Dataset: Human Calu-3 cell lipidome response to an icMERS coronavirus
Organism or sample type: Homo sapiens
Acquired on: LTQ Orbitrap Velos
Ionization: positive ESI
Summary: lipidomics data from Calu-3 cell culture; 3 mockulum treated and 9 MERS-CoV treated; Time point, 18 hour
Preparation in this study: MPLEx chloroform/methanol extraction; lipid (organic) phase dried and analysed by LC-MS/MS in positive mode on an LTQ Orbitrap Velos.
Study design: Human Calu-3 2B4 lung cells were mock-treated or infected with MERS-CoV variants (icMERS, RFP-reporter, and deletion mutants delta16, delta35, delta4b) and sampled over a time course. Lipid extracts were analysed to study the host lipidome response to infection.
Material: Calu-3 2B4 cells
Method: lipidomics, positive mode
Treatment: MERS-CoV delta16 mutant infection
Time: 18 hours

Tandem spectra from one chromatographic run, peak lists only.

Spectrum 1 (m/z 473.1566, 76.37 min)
m/z:
450.750; 417.218; 399.707; 361.157; 305.095; 273.978; 237.083; 217.100; 204.878; 197.120; 195.036; 189.202; 181.082; 146.092; 137.001; 121.910; 116.968; 103.075
relative abundance:
0.03; 1.00; 0.03; 0.32; 0.04; 0.03; 0.62; 0.03; 0.03; 0.03; 0.92; 0.03; 0.07; 0.03; 0.03; 0.03; 0.10; 0.09

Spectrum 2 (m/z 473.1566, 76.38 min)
m/z:
456.417; 455.389; 454.396; 437.512; 431.379; 417.305; 416.427; 415.188; 414.204; 413.317; 399.330; 385.366; 361.320; 327.339; 325.330; 255.167; 237.111; 195.014
relative abundance:
0.08; 0.34; 0.08; 0.04; 0.03; 0.64; 0.03; 0.06; 0.04; 0.07; 0.04; 0.03; 0.02; 0.02; 0.03; 0.03; 1.00; 0.07

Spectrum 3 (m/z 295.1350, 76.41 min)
m/z:
278.089; 277.195; 267.243; 259.150; 253.093; 251.199; 249.170; 239.208; 237.086; 235.145; 221.209; 207.189; 195.125; 179.085; 177.079; 149.071; 137.076; 123.046
relative abundance:
0.08; 1.00; 0.10; 0.13; 0.09; 0.05; 0.11; 0.07; 0.13; 0.19; 0.07; 0.08; 0.06; 0.08; 0.06; 0.05; 0.04; 0.08

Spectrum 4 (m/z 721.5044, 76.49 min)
m/z:
648.000; 400.807; 357.392; 356.388; 338.376; 205.970; 185.077; 184.073; 138.180
relative abundance:
0.02; 0.02; 0.14; 0.31; 0.04; 0.02; 0.11; 1.00; 0.02

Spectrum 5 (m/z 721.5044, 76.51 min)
m/z:
711.924; 704.701; 703.604; 702.691; 685.789; 677.565; 663.834; 662.934; 661.495; 660.708; 637.314; 636.454; 597.540; 575.604; 534.511; 357.372; 356.369; 183.951
relative abundance:
0.04; 0.13; 0.43; 0.15; 0.08; 0.04; 0.04; 0.06; 0.18; 0.05; 0.05; 0.04; 0.05; 0.06; 0.03; 0.80; 1.00; 0.22

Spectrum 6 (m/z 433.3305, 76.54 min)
m/z:
415.380; 358.315; 327.990; 210.950; 208.953; 186.993; 179.027; 158.065; 154.957; 149.023; 126.904; 124.155; 104.887; 98.984; 96.904; 93.009; 91.104; 90.868
relative abundance:
0.05; 0.04; 0.04; 0.31; 0.23; 0.06; 0.08; 0.05; 0.04; 0.74; 0.04; 0.05; 0.04; 1.00; 0.04; 0.04; 0.04; 0.03

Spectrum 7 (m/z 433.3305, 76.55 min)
m/z:
416.410; 415.389; 414.476; 397.450; 375.294; 374.253; 373.098; 322.933; 320.945; 307.229; 293.200; 289.157; 275.120; 149.030; 141.170; 127.011; 99.119; 85.070
relative abundance:
0.55; 1.00; 0.10; 0.14; 0.30; 0.12; 0.34; 0.30; 0.53; 0.28; 0.27; 0.93; 0.80; 0.16; 0.60; 0.55; 0.11; 0.36

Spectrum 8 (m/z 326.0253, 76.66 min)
m/z:
266.989; 266.005; 265.004; 248.973; 224.978; 223.978; 222.994
relative abundance:
1.00; 0.41; 0.03; 0.02; 0.31; 0.06; 0.05

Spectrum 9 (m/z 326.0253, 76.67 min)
m/z:
309.218; 308.287; 307.248; 298.356; 290.354; 289.342; 284.208; 283.260; 280.230; 268.082; 266.992; 266.032; 265.124; 251.201; 238.206; 226.188; 193.051; 123.019
relative abundance:
0.22; 0.63; 0.36; 0.06; 0.10; 0.05; 0.11; 0.06; 0.06; 0.06; 0.38; 1.00; 0.20; 0.05; 0.04; 0.05; 0.06; 0.05

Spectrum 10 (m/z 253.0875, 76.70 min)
m/z:
236.117; 235.171; 225.148; 217.080; 210.964; 210.256; 209.030; 207.064; 196.159; 194.987; 192.908; 189.137; 181.093; 179.014; 168.966; 150.935; 138.134; 137.091
relative abundance:
0.18; 1.00; 0.03; 0.08; 1.00; 0.07; 0.03; 0.07; 0.26; 0.21; 0.68; 0.03; 0.04; 0.10; 0.09; 0.04; 0.13; 0.05

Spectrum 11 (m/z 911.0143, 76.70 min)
m/z:
864.085; 763.882; 741.893; 724.461; 658.492; 400.996; 398.989; 368.105; 283.016; 190.989; 184.073; 154.842; 124.999; 97.101
relative abundance:
0.04; 0.03; 0.05; 0.05; 0.05; 0.18; 0.09; 0.04; 0.10; 0.05; 1.00; 0.04; 0.07; 0.04

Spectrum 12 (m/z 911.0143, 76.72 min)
m/z:
894.783; 893.853; 892.899; 874.752; 853.899; 853.019; 851.717; 850.733; 850.095; 837.802; 826.761; 825.787; 768.702; 650.740; 628.659; 627.632; 626.613; 600.617
relative abundance:
0.06; 0.34; 0.23; 0.07; 0.13; 1.00; 0.27; 0.16; 0.06; 0.08; 0.16; 0.21; 0.11; 0.08; 0.10; 0.20; 0.08; 0.06

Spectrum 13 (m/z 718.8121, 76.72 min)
m/z:
718.814; 577.518; 184.073
relative abundance:
1.00; 0.02; 0.18

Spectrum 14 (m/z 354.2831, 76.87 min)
m/z:
337.243; 336.265; 319.355; 318.214; 312.233; 296.091; 295.116; 294.237; 267.094; 175.018; 102.989
relative abundance:
0.35; 0.29; 0.03; 0.03; 0.02; 0.04; 0.02; 0.07; 0.03; 0.58; 1.00

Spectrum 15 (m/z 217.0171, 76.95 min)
m/z:
199.069; 189.206; 181.089; 175.184; 173.033; 158.007; 157.008; 155.055; 121.070; 115.050; 114.143; 60.088; 59.061
relative abundance:
0.32; 0.04; 0.03; 0.05; 0.35; 0.05; 1.00; 0.24; 0.04; 0.03; 0.03; 0.02; 0.19

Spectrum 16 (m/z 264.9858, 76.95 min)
m/z:
264.986; 251.983; 247.972; 247.242; 241.987; 224.979; 223.978; 222.976; 221.992; 109.101; 97.101; 95.085
relative abundance:
0.70; 0.02; 0.04; 0.07; 0.03; 0.05; 0.29; 1.00; 0.14; 0.02; 0.02; 0.02

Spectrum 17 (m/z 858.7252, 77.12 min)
m/z:
841.671; 840.781; 823.864; 822.725; 814.689; 801.225; 799.634; 798.540; 773.592; 622.808; 602.672; 601.947; 594.504; 575.997; 574.755; 504.326; 474.476; 183.963
relative abundance:
0.07; 0.18; 0.04; 0.06; 0.03; 0.03; 0.06; 0.05; 0.04; 0.04; 0.03; 0.04; 0.03; 0.02; 0.02; 0.04; 0.02; 1.00

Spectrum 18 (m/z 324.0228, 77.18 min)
m/z:
307.229; 306.212; 305.208; 295.264; 289.300; 288.284; 282.118; 278.199; 267.109; 265.945; 264.993; 264.116; 263.279; 239.004; 236.129; 180.021; 179.071; 137.145
relative abundance:
0.28; 1.00; 0.44; 0.06; 0.09; 0.08; 0.10; 0.06; 0.06; 0.14; 0.48; 0.56; 0.14; 0.12; 0.06; 0.10; 0.08; 0.06

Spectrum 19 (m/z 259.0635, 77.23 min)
m/z:
242.078; 241.170; 240.217; 231.203; 227.066; 223.076; 216.961; 213.126; 203.102; 201.103; 200.154; 199.127; 198.174; 189.108; 185.066; 175.125; 159.062; 156.952
relative abundance:
0.26; 1.00; 0.13; 0.12; 0.07; 0.09; 0.86; 0.08; 0.07; 0.25; 0.14; 0.27; 0.08; 0.14; 0.15; 0.08; 0.13; 0.22

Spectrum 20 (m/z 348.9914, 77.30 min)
m/z:
330.205; 330.163; 288.981; 278.290; 223.023; 150.891; 142.969; 137.999; 123.117; 123.081; 121.101; 116.968; 95.085
relative abundance:
0.50; 0.31; 1.00; 0.31; 0.41; 0.36; 0.39; 0.49; 0.45; 0.44; 0.45; 0.66; 0.57

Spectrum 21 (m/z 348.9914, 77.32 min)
m/z:
340.414; 332.204; 331.253; 330.312; 321.301; 313.220; 307.315; 306.179; 304.232; 303.294; 291.148; 290.219; 289.137; 273.055; 267.019; 261.270; 195.153; 161.176
relative abundance:
0.10; 0.10; 1.00; 0.14; 0.06; 0.10; 0.13; 0.12; 0.05; 0.10; 0.14; 0.07; 0.22; 0.08; 0.09; 0.08; 0.07; 0.08

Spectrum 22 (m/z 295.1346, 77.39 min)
m/z:
278.165; 277.184; 276.266; 267.126; 259.124; 253.031; 251.228; 249.201; 237.158; 236.157; 235.172; 221.074; 206.935; 181.109; 179.047; 149.175; 123.054; 99.078
relative abundance:
0.10; 1.00; 0.07; 0.08; 0.17; 0.12; 0.06; 0.07; 0.23; 0.05; 0.24; 0.05; 0.10; 0.05; 0.16; 0.04; 0.07; 0.04

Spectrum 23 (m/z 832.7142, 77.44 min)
m/z:
815.724; 814.788; 789.634; 788.698; 775.821; 774.930; 773.714; 772.803; 747.672; 691.826; 663.480; 633.787; 576.719; 575.263; 561.609; 355.210; 184.886; 184.005
relative abundance:
0.25; 0.27; 0.05; 0.07; 0.06; 0.11; 0.22; 0.14; 0.15; 0.04; 0.05; 0.04; 0.06; 0.03; 0.12; 0.07; 0.03; 1.00

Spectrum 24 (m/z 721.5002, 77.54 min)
m/z:
704.675; 703.683; 702.944; 685.445; 679.569; 677.557; 663.466; 662.402; 661.504; 639.803; 637.385; 636.431; 606.785; 597.790; 581.721; 580.618; 567.432; 184.060
relative abundance:
0.34; 1.00; 0.32; 0.28; 0.18; 0.17; 0.23; 0.13; 0.63; 0.13; 0.20; 0.19; 0.13; 0.22; 0.11; 0.14; 0.15; 0.46

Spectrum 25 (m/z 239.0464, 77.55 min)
m/z:
222.185; 221.202; 197.040; 196.169; 196.039; 195.036; 182.154; 180.995; 180.011; 179.027; 162.000; 156.011; 138.984; 138.000; 134.978; 117.971; 116.968
relative abundance:
0.04; 0.02; 0.55; 0.04; 1.00; 0.40; 0.10; 0.36; 0.03; 0.84; 0.27; 0.03; 0.03; 0.52; 0.03; 0.17; 0.43

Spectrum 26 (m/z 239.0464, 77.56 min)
m/z:
222.157; 221.154; 220.184; 203.149; 196.968; 196.008; 194.987; 193.136; 182.118; 181.093; 178.955; 177.184; 163.073; 132.989; 124.024; 123.035
relative abundance:
0.09; 0.30; 0.03; 0.03; 0.38; 0.63; 0.27; 0.04; 0.06; 0.03; 1.00; 0.02; 0.02; 0.04; 0.04; 0.02

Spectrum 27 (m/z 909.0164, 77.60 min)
m/z:
891.675; 865.894; 851.735; 850.979; 849.867; 848.663; 824.694; 823.737; 768.764; 663.804; 653.762; 649.670; 635.797; 627.677; 626.601; 625.645; 607.710; 606.722
relative abundance:
0.39; 0.07; 0.09; 1.00; 0.75; 0.15; 0.35; 0.26; 0.09; 0.07; 0.08; 0.10; 0.12; 0.32; 0.15; 0.25; 0.14; 0.07

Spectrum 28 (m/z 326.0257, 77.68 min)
m/z:
266.989; 266.005; 265.004; 248.973; 224.978; 223.978; 222.993
relative abundance:
1.00; 0.42; 0.03; 0.02; 0.32; 0.07; 0.04

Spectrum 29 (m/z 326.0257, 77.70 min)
m/z:
309.244; 308.264; 307.219; 289.240; 284.125; 283.160; 280.294; 268.039; 266.991; 265.977; 265.073; 263.200; 252.160; 251.210; 244.180; 241.042; 193.096; 180.967
relative abundance:
0.12; 0.44; 0.28; 0.06; 0.08; 0.04; 0.05; 0.07; 0.30; 1.00; 0.10; 0.04; 0.05; 0.04; 0.04; 0.03; 0.04; 0.07

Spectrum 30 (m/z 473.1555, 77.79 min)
m/z:
421.779; 417.218; 417.133; 391.878; 361.156; 330.685; 312.203; 296.942; 237.083; 195.036; 184.800; 173.127; 157.081; 151.147; 123.042; 116.968; 104.993; 103.075
relative abundance:
0.04; 0.99; 0.03; 0.04; 0.39; 0.05; 0.04; 0.05; 0.47; 1.00; 0.03; 0.03; 0.03; 0.05; 0.07; 0.07; 0.04; 0.16

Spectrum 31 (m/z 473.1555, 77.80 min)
m/z:
456.394; 455.353; 454.309; 437.243; 429.249; 417.256; 415.241; 414.206; 413.198; 412.265; 399.300; 391.083; 387.891; 385.282; 341.266; 291.097; 237.033; 195.033
relative abundance:
0.08; 0.32; 0.07; 0.03; 0.04; 0.66; 0.11; 0.05; 0.10; 0.03; 0.05; 0.04; 0.06; 0.04; 0.04; 0.03; 1.00; 0.06

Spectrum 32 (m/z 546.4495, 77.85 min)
m/z:
537.749; 529.396; 528.372; 516.027; 511.196; 510.306; 504.483; 501.583; 489.357; 488.254; 487.282; 486.363; 485.659; 465.056; 462.126; 461.090; 447.305; 401.271
relative abundance:
0.05; 1.00; 0.53; 0.05; 0.08; 0.07; 0.08; 0.06; 0.13; 0.20; 0.18; 0.20; 0.10; 0.08; 0.09; 0.10; 0.34; 0.05

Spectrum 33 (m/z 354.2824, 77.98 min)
m/z:
337.309; 336.335; 318.385; 312.207; 297.162; 296.279; 295.291; 294.274; 269.159; 267.037; 266.068; 182.081; 175.082; 103.009
relative abundance:
0.32; 0.30; 0.05; 0.03; 0.03; 0.03; 0.04; 0.07; 0.03; 0.02; 0.04; 0.02; 0.46; 1.00

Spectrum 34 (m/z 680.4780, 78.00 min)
m/z:
663.559; 662.563; 645.709; 638.376; 637.529; 624.412; 623.215; 622.327; 621.301; 620.450; 618.555; 606.416; 596.183; 595.440; 568.482; 538.343; 518.811; 492.168
relative abundance:
0.43; 1.00; 0.05; 0.05; 0.05; 0.23; 0.22; 0.24; 0.17; 0.16; 0.06; 0.05; 0.09; 0.21; 0.08; 0.04; 0.06; 0.06

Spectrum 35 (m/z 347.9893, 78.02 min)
m/z:
331.293; 330.340; 329.272; 319.198; 306.278; 305.315; 304.256; 302.261; 291.163; 290.216; 288.161; 265.260; 263.068; 261.159; 259.237; 222.082; 203.128; 123.091
relative abundance:
0.31; 1.00; 0.39; 0.14; 0.22; 0.12; 0.19; 0.09; 0.15; 0.19; 0.39; 0.14; 0.24; 0.08; 0.13; 0.10; 0.08; 0.12

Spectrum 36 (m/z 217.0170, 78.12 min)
m/z:
200.162; 199.092; 189.071; 183.203; 180.168; 175.980; 175.219; 173.083; 171.137; 161.160; 159.118; 157.083; 156.108; 155.010; 115.046; 114.148; 111.086; 59.024
relative abundance:
0.04; 0.32; 0.06; 0.03; 0.03; 0.06; 0.09; 0.38; 0.04; 0.03; 0.03; 1.00; 0.06; 0.26; 0.05; 0.08; 0.03; 0.15

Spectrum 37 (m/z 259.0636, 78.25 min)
m/z:
242.160; 241.145; 240.201; 223.148; 217.988; 217.098; 216.173; 215.209; 203.060; 201.045; 199.068; 198.243; 177.033; 173.961; 156.998; 147.072; 139.031; 123.115
relative abundance:
0.26; 1.00; 0.15; 0.12; 0.07; 0.90; 0.14; 0.06; 0.16; 0.09; 0.32; 0.13; 0.25; 0.07; 0.24; 0.06; 0.09; 0.09

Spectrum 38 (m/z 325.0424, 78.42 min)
m/z:
308.128; 307.229; 306.274; 289.258; 283.095; 282.203; 279.274; 268.200; 267.087; 266.042; 265.014; 264.161; 263.291; 251.150; 237.209; 193.155; 180.984; 137.128
relative abundance:
0.11; 0.76; 0.25; 0.16; 0.11; 0.05; 0.09; 0.07; 0.32; 0.25; 1.00; 0.09; 0.07; 0.08; 0.05; 0.07; 0.12; 0.05

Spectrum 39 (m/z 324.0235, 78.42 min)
m/z:
264.987; 264.003; 239.000; 222.976; 138.001
relative abundance:
1.00; 0.42; 0.03; 0.40; 0.02

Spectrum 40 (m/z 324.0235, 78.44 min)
m/z:
307.137; 306.224; 305.212; 296.268; 288.223; 282.175; 281.129; 277.341; 268.183; 266.116; 264.997; 264.023; 263.240; 262.191; 235.161; 181.103; 180.038; 179.092
relative abundance:
0.46; 1.00; 0.67; 0.10; 0.07; 0.12; 0.13; 0.08; 0.07; 0.24; 0.46; 0.72; 0.16; 0.08; 0.08; 0.09; 0.17; 0.21

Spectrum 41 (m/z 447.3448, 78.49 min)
m/z:
431.089; 429.350; 389.166; 307.161; 289.038; 166.872; 148.922; 141.024; 99.034; 85.026
relative abundance:
0.03; 0.06; 0.02; 0.38; 1.00; 0.02; 0.10; 0.81; 0.20; 0.25

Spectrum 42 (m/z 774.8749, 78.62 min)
m/z:
774.877; 184.073
relative abundance:
1.00; 0.02

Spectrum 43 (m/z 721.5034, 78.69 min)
m/z:
704.623; 703.589; 685.676; 679.492; 678.700; 664.314; 663.415; 662.459; 661.423; 660.700; 649.377; 639.365; 637.216; 636.457; 635.732; 597.476; 591.428; 183.948
relative abundance:
0.36; 1.00; 0.27; 0.18; 0.23; 0.24; 0.38; 0.27; 0.97; 0.15; 0.14; 0.30; 0.22; 0.18; 0.19; 0.27; 0.20; 0.39

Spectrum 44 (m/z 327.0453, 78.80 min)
m/z:
267.993; 267.007; 266.985; 266.005; 249.974; 224.978; 223.994; 197.078; 183.022; 174.992; 141.996; 98.984
relative abundance:
0.09; 0.36; 1.00; 0.16; 0.13; 0.36; 0.22; 0.02; 0.03; 0.04; 0.02; 0.10

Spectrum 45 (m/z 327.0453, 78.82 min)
m/z:
310.256; 309.218; 308.244; 291.206; 285.213; 269.099; 267.992; 266.990; 266.090; 253.149; 250.990; 245.034; 197.120; 183.043; 177.107; 137.035; 132.980; 123.018
relative abundance:
0.05; 0.27; 0.13; 0.04; 0.07; 0.06; 0.05; 1.00; 0.05; 0.07; 0.24; 0.05; 0.09; 0.06; 0.06; 0.06; 0.04; 0.03

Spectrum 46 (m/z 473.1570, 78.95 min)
m/z:
449.322; 417.218; 399.197; 361.156; 341.159; 331.180; 296.938; 278.346; 237.083; 228.092; 209.079; 207.968; 195.036; 116.968; 104.992; 103.075
relative abundance:
0.03; 1.00; 0.04; 0.36; 0.04; 0.03; 0.05; 0.03; 0.52; 0.03; 0.04; 0.04; 0.76; 0.09; 0.13; 0.07

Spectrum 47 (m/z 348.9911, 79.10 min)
m/z:
340.292; 332.199; 331.244; 330.253; 307.160; 305.128; 303.285; 291.097; 289.031; 277.160; 275.198; 273.184; 266.921; 247.090; 209.109; 191.112; 179.089; 109.145
relative abundance:
0.07; 0.11; 1.00; 0.23; 0.10; 0.06; 0.09; 0.29; 0.28; 0.05; 0.07; 0.07; 0.17; 0.04; 0.05; 0.06; 0.05; 0.07

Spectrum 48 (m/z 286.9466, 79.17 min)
m/z:
222.871; 204.957; 204.860; 177.067; 104.992
relative abundance:
0.03; 0.02; 0.02; 0.12; 1.00

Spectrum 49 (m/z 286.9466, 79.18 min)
m/z:
270.125; 269.201; 268.239; 259.195; 255.236; 251.067; 245.079; 244.118; 241.174; 240.238; 229.059; 227.181; 226.237; 213.015; 204.948; 177.084; 155.103; 104.952
relative abundance:
0.11; 0.50; 0.19; 0.07; 0.05; 0.04; 0.08; 0.10; 0.06; 0.05; 0.24; 0.26; 0.07; 0.11; 0.17; 0.09; 0.07; 1.00

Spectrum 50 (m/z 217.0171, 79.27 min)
m/z:
200.135; 199.126; 189.152; 181.962; 181.091; 175.157; 173.981; 173.039; 158.041; 157.014; 155.014; 143.088; 129.053; 121.097; 114.966; 114.076; 111.126; 59.088
relative abundance:
0.04; 0.33; 0.06; 0.03; 0.03; 0.06; 0.07; 0.28; 0.06; 1.00; 0.20; 0.03; 0.05; 0.02; 0.07; 0.03; 0.04; 0.11

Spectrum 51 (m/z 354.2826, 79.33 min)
m/z:
337.276; 336.285; 318.264; 297.231; 296.199; 295.122; 294.173; 280.291; 269.120; 267.112; 222.068; 181.147; 175.107; 173.175; 164.213; 103.040
relative abundance:
0.30; 0.30; 0.03; 0.03; 0.03; 0.05; 0.07; 0.03; 0.03; 0.05; 0.02; 0.02; 0.60; 0.02; 0.02; 1.00

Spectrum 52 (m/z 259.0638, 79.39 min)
m/z:
242.160; 241.171; 240.226; 231.219; 223.204; 216.981; 216.274; 215.066; 213.117; 201.234; 199.095; 189.163; 186.969; 176.987; 167.121; 158.979; 156.877; 123.029
relative abundance:
0.27; 0.64; 0.17; 0.09; 0.09; 1.00; 0.09; 0.17; 0.22; 0.07; 0.22; 0.11; 0.08; 0.27; 0.09; 0.15; 0.39; 0.11

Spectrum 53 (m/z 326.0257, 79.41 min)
m/z:
266.989; 266.006; 265.005; 248.973; 224.979; 223.978; 222.993
relative abundance:
1.00; 0.38; 0.02; 0.02; 0.76; 0.15; 0.06

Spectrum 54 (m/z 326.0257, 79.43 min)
m/z:
309.245; 308.248; 307.324; 289.236; 284.275; 283.265; 281.307; 268.153; 267.085; 266.024; 265.280; 263.163; 240.998; 238.242; 237.143; 231.143; 222.999; 181.088
relative abundance:
0.17; 0.40; 0.28; 0.04; 0.07; 0.04; 0.03; 0.10; 0.38; 1.00; 0.12; 0.06; 0.05; 0.04; 0.04; 0.03; 0.04; 0.05

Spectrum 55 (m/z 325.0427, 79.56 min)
m/z:
308.239; 307.237; 306.299; 289.292; 283.206; 280.317; 279.273; 267.098; 266.105; 264.995; 263.311; 251.189; 247.179; 239.140; 233.281; 193.125; 181.045; 179.084
relative abundance:
0.11; 0.75; 0.22; 0.13; 0.09; 0.04; 0.11; 0.28; 0.28; 1.00; 0.07; 0.09; 0.05; 0.04; 0.05; 0.10; 0.12; 0.05

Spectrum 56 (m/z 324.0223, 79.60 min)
m/z:
307.154; 306.208; 305.217; 289.214; 288.177; 282.086; 281.065; 279.168; 278.113; 277.227; 265.988; 265.001; 264.026; 263.268; 239.009; 235.188; 180.016; 179.019
relative abundance:
0.34; 1.00; 0.79; 0.09; 0.12; 0.14; 0.12; 0.12; 0.10; 0.12; 0.30; 0.75; 0.76; 0.26; 0.13; 0.11; 0.11; 0.17

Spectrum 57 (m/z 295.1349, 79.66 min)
m/z:
278.221; 277.190; 276.134; 267.198; 259.262; 253.160; 252.170; 249.236; 237.057; 235.158; 221.219; 207.139; 179.073; 177.067; 151.116; 149.069; 137.142; 123.121
relative abundance:
0.12; 1.00; 0.06; 0.06; 0.12; 0.11; 0.06; 0.09; 0.25; 0.24; 0.07; 0.10; 0.12; 0.06; 0.05; 0.05; 0.06; 0.07

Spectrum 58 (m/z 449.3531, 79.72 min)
m/z:
432.307; 431.324; 407.120; 405.293; 391.198; 390.179; 389.297; 367.153; 365.192; 364.196; 309.215; 308.190; 291.208; 290.200; 289.337; 178.959; 142.190; 141.028
relative abundance:
0.19; 1.00; 0.08; 0.08; 0.26; 0.10; 0.35; 0.07; 0.08; 0.08; 0.09; 0.08; 0.20; 0.18; 0.14; 0.08; 0.14; 0.22

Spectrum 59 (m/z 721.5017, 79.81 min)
m/z:
655.998; 620.582; 549.310; 495.209; 415.221; 413.313; 400.994; 391.940; 324.264; 301.725; 185.077; 184.993; 184.073; 167.112; 158.864; 144.917; 91.880
relative abundance:
0.03; 0.04; 0.04; 0.03; 0.03; 0.03; 0.07; 0.04; 0.03; 0.03; 0.10; 0.04; 1.00; 0.03; 0.03; 0.03; 0.03

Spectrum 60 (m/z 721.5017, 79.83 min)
m/z:
704.672; 703.710; 702.737; 678.576; 664.328; 663.576; 662.724; 661.524; 660.865; 647.671; 639.399; 637.204; 636.377; 606.756; 597.629; 537.510; 485.485; 184.012
relative abundance:
0.46; 1.00; 0.28; 0.17; 0.18; 0.25; 0.29; 0.85; 0.18; 0.14; 0.22; 0.28; 0.21; 0.15; 0.16; 0.15; 0.14; 0.31

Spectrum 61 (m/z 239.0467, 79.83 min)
m/z:
222.185; 221.200; 197.040; 196.169; 196.039; 195.036; 182.153; 180.995; 180.011; 179.027; 162.000; 156.010; 138.984; 138.000; 134.978; 117.971; 116.968
relative abundance:
0.04; 0.02; 0.49; 0.02; 1.00; 0.43; 0.08; 0.29; 0.03; 0.66; 0.20; 0.03; 0.03; 0.40; 0.04; 0.17; 0.42

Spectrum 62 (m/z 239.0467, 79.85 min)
m/z:
222.109; 221.143; 220.152; 203.122; 196.979; 196.016; 194.972; 193.240; 182.141; 181.117; 179.822; 178.968; 178.075; 165.089; 151.129; 138.150; 133.142; 124.142
relative abundance:
0.07; 0.44; 0.03; 0.05; 0.40; 0.69; 0.28; 0.02; 0.10; 0.06; 0.03; 1.00; 0.05; 0.03; 0.02; 0.02; 0.05; 0.03

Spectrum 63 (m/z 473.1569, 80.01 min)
m/z:
458.703; 437.098; 417.218; 409.166; 399.196; 361.157; 296.937; 237.082; 232.851; 217.019; 211.793; 202.950; 195.036; 120.969; 116.968; 104.992; 103.075
relative abundance:
0.03; 0.03; 1.00; 0.03; 0.05; 0.27; 0.04; 0.53; 0.04; 0.04; 0.03; 0.03; 0.71; 0.03; 0.06; 0.08; 0.09

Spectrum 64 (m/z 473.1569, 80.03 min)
m/z:
456.332; 455.427; 454.526; 437.336; 417.272; 415.195; 414.326; 413.347; 411.488; 391.112; 389.028; 387.857; 385.398; 371.425; 325.199; 287.094; 237.075; 194.945
relative abundance:
0.08; 0.27; 0.07; 0.04; 0.72; 0.12; 0.03; 0.17; 0.03; 0.06; 0.05; 0.04; 0.04; 0.03; 0.03; 0.03; 1.00; 0.10

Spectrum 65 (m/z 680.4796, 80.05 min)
m/z:
678.562; 624.386; 606.386; 569.242; 551.662; 550.311; 512.265; 419.667; 339.987; 285.838; 116.985; 98.053; 93.940
relative abundance:
0.50; 0.48; 1.00; 0.46; 0.43; 0.70; 0.42; 0.38; 0.39; 0.41; 0.37; 0.35; 0.34

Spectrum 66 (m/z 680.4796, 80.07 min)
m/z:
663.515; 662.659; 662.011; 645.372; 644.561; 637.258; 636.448; 635.336; 624.421; 623.029; 622.307; 621.467; 620.404; 619.653; 596.085; 595.204; 568.413; 561.797
relative abundance:
0.64; 1.00; 0.48; 0.07; 0.23; 0.07; 0.15; 0.07; 0.33; 0.31; 0.13; 0.12; 0.40; 0.09; 0.13; 0.15; 0.11; 0.09

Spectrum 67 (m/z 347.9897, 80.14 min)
m/z:
331.368; 330.247; 329.324; 312.250; 307.045; 306.217; 304.222; 291.168; 290.165; 289.219; 288.227; 262.923; 234.081; 208.169; 189.101; 186.991; 178.012; 163.963
relative abundance:
0.35; 1.00; 0.30; 0.17; 0.18; 0.09; 0.10; 0.08; 0.36; 0.10; 0.42; 0.14; 0.12; 0.16; 0.08; 0.08; 0.10; 0.08

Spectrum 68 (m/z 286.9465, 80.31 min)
m/z:
204.956; 177.067; 104.992
relative abundance:
0.03; 0.13; 1.00

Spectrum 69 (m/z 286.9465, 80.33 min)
m/z:
270.185; 269.190; 268.269; 259.160; 245.076; 244.151; 242.219; 241.253; 229.059; 228.228; 227.063; 213.196; 204.952; 177.022; 139.118; 137.083; 109.000; 104.896
relative abundance:
0.09; 0.43; 0.19; 0.07; 0.11; 0.07; 0.04; 0.05; 0.16; 0.06; 0.15; 0.06; 0.11; 0.08; 0.04; 0.04; 0.04; 1.00

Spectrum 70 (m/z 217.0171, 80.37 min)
m/z:
199.961; 199.118; 198.134; 189.172; 176.035; 175.055; 174.147; 172.997; 159.102; 157.910; 157.023; 156.143; 155.032; 135.098; 129.036; 115.047; 114.145; 59.004
relative abundance:
0.04; 0.46; 0.07; 0.04; 0.04; 0.09; 0.05; 0.38; 0.03; 0.07; 1.00; 0.04; 0.19; 0.04; 0.05; 0.06; 0.03; 0.08

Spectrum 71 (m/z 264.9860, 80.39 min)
m/z:
247.227; 246.240; 229.253; 223.217; 222.140; 219.265; 207.058; 205.192; 177.146; 151.115; 149.114; 137.041; 135.083; 123.126; 111.011; 97.019; 83.091; 81.100
relative abundance:
1.00; 0.11; 0.04; 0.04; 0.04; 0.04; 0.10; 0.11; 0.05; 0.07; 0.06; 0.07; 0.07; 0.06; 0.05; 0.07; 0.04; 0.04

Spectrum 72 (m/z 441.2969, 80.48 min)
m/z:
424.464; 423.351; 405.271; 383.205; 382.387; 381.201; 379.370; 367.334; 359.185; 357.221; 353.305; 315.247; 311.242; 309.287; 301.117; 295.226; 269.228; 259.138
relative abundance:
0.20; 1.00; 0.14; 0.50; 0.17; 0.80; 0.10; 0.26; 0.31; 0.12; 0.14; 0.31; 0.25; 0.29; 0.11; 0.10; 0.15; 0.28

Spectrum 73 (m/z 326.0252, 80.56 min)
m/z:
267.992; 267.011; 266.986; 266.005; 251.046; 249.974; 233.036; 229.100; 228.093; 224.979; 223.994; 215.025; 171.080; 153.070; 152.061; 141.996; 98.984
relative abundance:
0.07; 0.15; 0.87; 0.09; 0.08; 0.16; 0.15; 0.05; 0.02; 1.00; 0.49; 0.05; 0.02; 0.10; 0.02; 0.03; 0.14

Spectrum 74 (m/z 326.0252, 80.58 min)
m/z:
310.166; 309.202; 308.169; 291.145; 285.045; 269.092; 268.177; 266.984; 253.067; 250.929; 245.018; 239.070; 221.051; 197.030; 182.963; 174.966; 136.961; 133.028
relative abundance:
0.06; 0.28; 0.09; 0.04; 0.07; 0.06; 0.06; 1.00; 0.05; 0.29; 0.07; 0.04; 0.05; 0.11; 0.06; 0.04; 0.08; 0.05
